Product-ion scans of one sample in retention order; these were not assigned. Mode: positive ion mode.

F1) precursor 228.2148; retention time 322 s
- mz:88.044; ab:23
- mz:102.060; ab:18
- mz:125.043; ab:8
- mz:148.062; ab:4
- mz:181.072; ab:5
- mz:228.215; ab:100

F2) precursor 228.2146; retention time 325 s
- mz:74.026; ab:6
- mz:86.062; ab:5
- mz:88.043; ab:6
- mz:102.061; ab:11
- mz:107.055; ab:5
- mz:125.041; ab:5
- mz:181.078; ab:9
- mz:228.215; ab:100

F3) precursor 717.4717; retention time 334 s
- mz:86.063; ab:7
- mz:129.075; ab:16
- mz:176.015; ab:14
- mz:194.983; ab:100
- mz:195.984; ab:8
- mz:201.104; ab:14
- mz:229.102; ab:7
- mz:258.099; ab:7
- mz:286.128; ab:8
- mz:311.285; ab:17
- mz:318.098; ab:7
- mz:523.469; ab:15
- mz:524.478; ab:10
- mz:717.473; ab:17

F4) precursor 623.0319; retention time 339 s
- mz:289.931; ab:7
- mz:331.943; ab:12
- mz:351.951; ab:9
- mz:393.963; ab:22
- mz:413.970; ab:15
- mz:415.965; ab:14
- mz:455.983; ab:19
- mz:457.979; ab:6
- mz:475.990; ab:23
- mz:477.985; ab:37
- mz:540.004; ab:100
- mz:541.006; ab:10
- mz:558.015; ab:32
- mz:623.031; ab:82

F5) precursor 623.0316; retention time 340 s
- mz:289.931; ab:7
- mz:331.944; ab:14
- mz:351.951; ab:8
- mz:393.962; ab:24
- mz:413.971; ab:14
- mz:415.966; ab:14
- mz:455.981; ab:20
- mz:457.978; ab:6
- mz:475.988; ab:23
- mz:477.985; ab:40
- mz:540.004; ab:100
- mz:541.006; ab:9
- mz:558.015; ab:33
- mz:623.031; ab:74

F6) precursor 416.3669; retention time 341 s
- mz:88.042; ab:5
- mz:114.062; ab:9
- mz:132.075; ab:75
- mz:133.077; ab:7
- mz:150.087; ab:7
- mz:251.030; ab:6
- mz:307.097; ab:4
- mz:311.283; ab:100
- mz:312.286; ab:31
- mz:313.289; ab:4
- mz:416.368; ab:16

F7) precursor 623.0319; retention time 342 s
- mz:289.930; ab:8
- mz:331.942; ab:14
- mz:351.950; ab:11
- mz:393.963; ab:30
- mz:413.971; ab:16
- mz:415.965; ab:15
- mz:455.982; ab:21
- mz:457.976; ab:8
- mz:475.989; ab:26
- mz:477.985; ab:40
- mz:540.004; ab:100
- mz:541.006; ab:9
- mz:558.016; ab:33
- mz:623.032; ab:72

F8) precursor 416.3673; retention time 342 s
- mz:88.043; ab:5
- mz:114.062; ab:13
- mz:132.075; ab:77
- mz:133.078; ab:9
- mz:150.088; ab:6
- mz:246.969; ab:3
- mz:251.030; ab:8
- mz:307.095; ab:3
- mz:311.283; ab:100
- mz:312.287; ab:28
- mz:416.365; ab:20

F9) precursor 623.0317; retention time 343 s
- mz:289.930; ab:8
- mz:331.943; ab:13
- mz:351.950; ab:10
- mz:393.963; ab:26
- mz:413.970; ab:19
- mz:415.967; ab:14
- mz:455.983; ab:21
- mz:457.979; ab:7
- mz:475.989; ab:26
- mz:477.985; ab:42
- mz:540.004; ab:100
- mz:541.006; ab:10
- mz:558.015; ab:34
- mz:623.032; ab:81

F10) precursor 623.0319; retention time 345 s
- mz:289.930; ab:6
- mz:331.943; ab:12
- mz:351.949; ab:9
- mz:393.963; ab:23
- mz:413.970; ab:15
- mz:415.966; ab:15
- mz:455.982; ab:20
- mz:457.979; ab:7
- mz:475.989; ab:23
- mz:477.985; ab:38
- mz:540.004; ab:100
- mz:541.006; ab:8
- mz:558.014; ab:34
- mz:623.032; ab:85

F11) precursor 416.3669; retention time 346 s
- mz:70.029; ab:3
- mz:84.048; ab:8
- mz:95.054; ab:4
- mz:109.070; ab:3
- mz:114.061; ab:9
- mz:132.075; ab:74
- mz:133.078; ab:6
- mz:150.086; ab:4
- mz:251.034; ab:4
- mz:311.283; ab:100
- mz:312.286; ab:29
- mz:313.259; ab:4
- mz:416.365; ab:20

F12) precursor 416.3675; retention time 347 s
- mz:84.046; ab:10
- mz:109.072; ab:12
- mz:114.060; ab:7
- mz:132.075; ab:76
- mz:133.079; ab:5
- mz:150.089; ab:6
- mz:186.089; ab:4
- mz:251.033; ab:14
- mz:299.248; ab:4
- mz:311.282; ab:100
- mz:312.289; ab:19
- mz:313.260; ab:6
- mz:314.267; ab:4
- mz:416.364; ab:10

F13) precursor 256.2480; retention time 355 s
- mz:74.024; ab:4
- mz:83.049; ab:2
- mz:88.043; ab:11
- mz:102.061; ab:12
- mz:116.078; ab:7
- mz:130.094; ab:3
- mz:144.114; ab:4
- mz:172.149; ab:2
- mz:186.166; ab:2
- mz:214.197; ab:2
- mz:256.249; ab:100

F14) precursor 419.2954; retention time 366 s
- mz:84.048; ab:45
- mz:95.055; ab:19
- mz:109.072; ab:11
- mz:129.075; ab:17
- mz:204.105; ab:12
- mz:266.064; ab:15
- mz:283.097; ab:11
- mz:284.073; ab:15
- mz:299.245; ab:100
- mz:300.247; ab:20
- mz:301.103; ab:91
- mz:313.261; ab:81
- mz:314.268; ab:20
- mz:327.277; ab:12

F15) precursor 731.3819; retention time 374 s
- mz:123.090; ab:6
- mz:184.049; ab:7
- mz:194.982; ab:24
- mz:520.307; ab:15
- mz:537.485; ab:11
- mz:557.447; ab:6
- mz:644.006; ab:6
- mz:714.386; ab:9
- mz:731.384; ab:100

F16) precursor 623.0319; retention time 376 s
- mz:289.930; ab:7
- mz:331.943; ab:14
- mz:351.950; ab:11
- mz:393.963; ab:24
- mz:413.970; ab:17
- mz:415.966; ab:14
- mz:455.983; ab:21
- mz:457.978; ab:8
- mz:475.990; ab:23
- mz:477.984; ab:41
- mz:540.004; ab:100
- mz:541.007; ab:9
- mz:558.015; ab:33
- mz:623.032; ab:75

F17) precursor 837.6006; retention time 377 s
- mz:95.053; ab:5
- mz:239.223; ab:3
- mz:301.104; ab:17
- mz:537.485; ab:100
- mz:538.490; ab:41
- mz:539.492; ab:9
- mz:837.600; ab:11

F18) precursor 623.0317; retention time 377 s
- mz:289.929; ab:8
- mz:331.943; ab:15
- mz:351.951; ab:10
- mz:393.963; ab:27
- mz:413.970; ab:15
- mz:415.967; ab:14
- mz:455.983; ab:20
- mz:457.978; ab:7
- mz:475.989; ab:26
- mz:477.984; ab:39
- mz:540.003; ab:100
- mz:541.006; ab:9
- mz:558.015; ab:32
- mz:623.031; ab:73

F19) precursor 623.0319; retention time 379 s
- mz:289.930; ab:8
- mz:331.943; ab:15
- mz:351.951; ab:11
- mz:393.963; ab:25
- mz:413.971; ab:15
- mz:415.967; ab:12
- mz:455.982; ab:20
- mz:457.979; ab:6
- mz:475.990; ab:25
- mz:477.984; ab:40
- mz:540.004; ab:100
- mz:541.007; ab:9
- mz:558.014; ab:32
- mz:623.032; ab:79

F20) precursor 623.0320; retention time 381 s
- mz:289.930; ab:8
- mz:331.943; ab:13
- mz:351.951; ab:9
- mz:393.963; ab:25
- mz:413.970; ab:17
- mz:415.966; ab:17
- mz:455.982; ab:22
- mz:457.978; ab:8
- mz:475.990; ab:24
- mz:477.985; ab:39
- mz:540.003; ab:100
- mz:541.006; ab:9
- mz:558.015; ab:35
- mz:623.032; ab:83

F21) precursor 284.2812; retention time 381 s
- mz:71.051; ab:4
- mz:81.036; ab:3
- mz:83.051; ab:4
- mz:88.043; ab:11
- mz:93.037; ab:3
- mz:97.034; ab:4
- mz:102.062; ab:7
- mz:116.077; ab:4
- mz:121.073; ab:3
- mz:124.058; ab:3
- mz:144.114; ab:4
- mz:210.112; ab:3
- mz:284.281; ab:100

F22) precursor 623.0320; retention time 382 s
- mz:289.930; ab:7
- mz:331.944; ab:13
- mz:351.951; ab:10
- mz:393.963; ab:25
- mz:413.970; ab:16
- mz:415.966; ab:15
- mz:455.983; ab:22
- mz:457.979; ab:6
- mz:475.989; ab:25
- mz:477.985; ab:40
- mz:540.004; ab:100
- mz:541.008; ab:9
- mz:558.016; ab:35
- mz:623.032; ab:81

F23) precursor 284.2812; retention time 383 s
- mz:83.051; ab:2
- mz:88.042; ab:5
- mz:95.054; ab:2
- mz:102.061; ab:11
- mz:109.072; ab:2
- mz:116.077; ab:2
- mz:149.108; ab:2
- mz:284.280; ab:100

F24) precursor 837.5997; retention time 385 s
- mz:239.218; ab:3
- mz:301.103; ab:15
- mz:302.106; ab:3
- mz:537.485; ab:100
- mz:538.489; ab:36
- mz:539.492; ab:8
- mz:837.599; ab:15

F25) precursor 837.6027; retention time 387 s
- mz:125.105; ab:3
- mz:239.220; ab:4
- mz:301.105; ab:13
- mz:537.485; ab:100
- mz:538.487; ab:36
- mz:539.489; ab:7
- mz:837.596; ab:14

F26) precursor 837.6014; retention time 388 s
- mz:84.046; ab:4
- mz:239.222; ab:6
- mz:301.104; ab:13
- mz:537.486; ab:100
- mz:538.492; ab:35
- mz:539.492; ab:7
- mz:837.602; ab:12

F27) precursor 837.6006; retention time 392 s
- mz:137.108; ab:3
- mz:239.220; ab:3
- mz:283.095; ab:3
- mz:284.073; ab:4
- mz:301.103; ab:12
- mz:537.484; ab:100
- mz:538.487; ab:43
- mz:539.492; ab:7
- mz:837.600; ab:15

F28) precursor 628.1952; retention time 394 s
- mz:149.019; ab:10
- mz:167.032; ab:10
- mz:223.045; ab:50
- mz:225.026; ab:29
- mz:266.985; ab:15
- mz:284.997; ab:51
- mz:285.997; ab:11
- mz:299.048; ab:59
- mz:300.050; ab:18
- mz:355.060; ab:100
- mz:356.060; ab:37
- mz:357.058; ab:23
- mz:359.018; ab:26
- mz:371.091; ab:17

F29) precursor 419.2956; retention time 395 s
- mz:81.037; ab:11
- mz:84.047; ab:49
- mz:95.054; ab:22
- mz:109.070; ab:18
- mz:123.088; ab:11
- mz:129.074; ab:25
- mz:266.065; ab:15
- mz:284.079; ab:14
- mz:299.247; ab:66
- mz:300.248; ab:20
- mz:301.104; ab:100
- mz:302.108; ab:12
- mz:313.261; ab:82
- mz:314.265; ab:12

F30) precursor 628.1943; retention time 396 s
- mz:223.046; ab:42
- mz:225.025; ab:31
- mz:281.037; ab:14
- mz:284.996; ab:41
- mz:285.998; ab:12
- mz:299.049; ab:44
- mz:300.050; ab:16
- mz:301.047; ab:10
- mz:355.059; ab:100
- mz:356.062; ab:33
- mz:357.060; ab:19
- mz:359.018; ab:29
- mz:371.092; ab:14
- mz:625.036; ab:18

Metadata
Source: Micrococcus sp.
Mass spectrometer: impact HD
Medium: TSB
Setting: human skin isolate
Material: culture extract of skin isolate
Extract: SPE HLB, 100% MeOH elution
Title: Human Skin Microbiome Isolates
